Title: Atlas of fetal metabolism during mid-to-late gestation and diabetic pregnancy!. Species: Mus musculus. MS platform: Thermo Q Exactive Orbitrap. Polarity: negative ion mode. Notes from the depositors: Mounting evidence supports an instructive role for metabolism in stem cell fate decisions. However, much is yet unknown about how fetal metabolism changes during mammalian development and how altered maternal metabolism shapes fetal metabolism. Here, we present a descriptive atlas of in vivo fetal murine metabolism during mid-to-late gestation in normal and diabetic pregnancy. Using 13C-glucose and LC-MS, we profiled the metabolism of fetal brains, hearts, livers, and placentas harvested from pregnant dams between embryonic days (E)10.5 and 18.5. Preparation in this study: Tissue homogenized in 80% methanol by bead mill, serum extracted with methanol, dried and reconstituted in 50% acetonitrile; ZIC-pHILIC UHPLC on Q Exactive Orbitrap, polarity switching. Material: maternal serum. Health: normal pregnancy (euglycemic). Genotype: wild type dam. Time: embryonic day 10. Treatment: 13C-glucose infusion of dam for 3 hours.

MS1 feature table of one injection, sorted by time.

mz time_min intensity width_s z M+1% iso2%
313.0011 7.15 1.0e5 34 - - -
215.0483 7.15 1.0e5 46 - - -
155.0576 7.15 9.5e4 25 - - -
229.0818 7.15 8.0e4 31 - - -
451.0499 7.15 7.6e4 34 - - -
215.1138 7.21 4.8e5 31 1 24 34
214.9991 7.21 4.8e5 49 - - -
215.0229 7.21 3.8e5 43 - - -
318.0942 7.21 3.0e5 19 - - -
334.1240 7.21 3.0e5 22 1 28 -
223.0548 7.21 2.8e5 34 - - -
293.0090 7.21 2.1e5 19 - - -
215.0453 7.21 2.0e5 43 - - -
221.1394 7.21 1.9e5 43 - - -
166.0371 7.21 1.8e5 12 - - -
171.0047 7.21 1.6e5 19 - - -
453.0523 7.21 1.4e5 43 - - -
340.1437 7.21 1.1e5 25 - - -
277.0317 7.21 9.9e4 22 - - -
295.0054 7.21 8.8e4 22 - - -
409.1000 7.21 6.2e4 16 - - -
218.1267 7.21 5.2e4 34 - - -
299.0289 7.21 5.1e4 25 - - -
403.0793 7.21 4.8e4 22 - - -
215.0206 7.25 5.4e5 43 1 23 -
130.0493 7.25 5.1e5 21 - - -
214.9459 7.25 5.0e5 34 - - -
181.9643 7.25 4.9e5 15 1 14 35
379.1437 7.25 3.8e5 40 - - -
221.0167 7.25 2.7e5 43 - - -
376.1334 7.25 2.6e5 37 - - -
282.0501 7.25 1.7e5 18 1 29 -
215.0175 7.25 1.6e5 43 - - -
215.0144 7.25 1.2e5 43 - - -
223.0132 7.25 9.0e4 34 - - -
233.0422 7.25 4.6e4 31 - - -
215.1173 7.31 4.8e5 19 1 24 34
214.9494 7.31 4.6e5 15 1 24 32
215.0633 7.31 3.9e5 18 - - -
371.1159 7.31 3.3e5 37 - - -
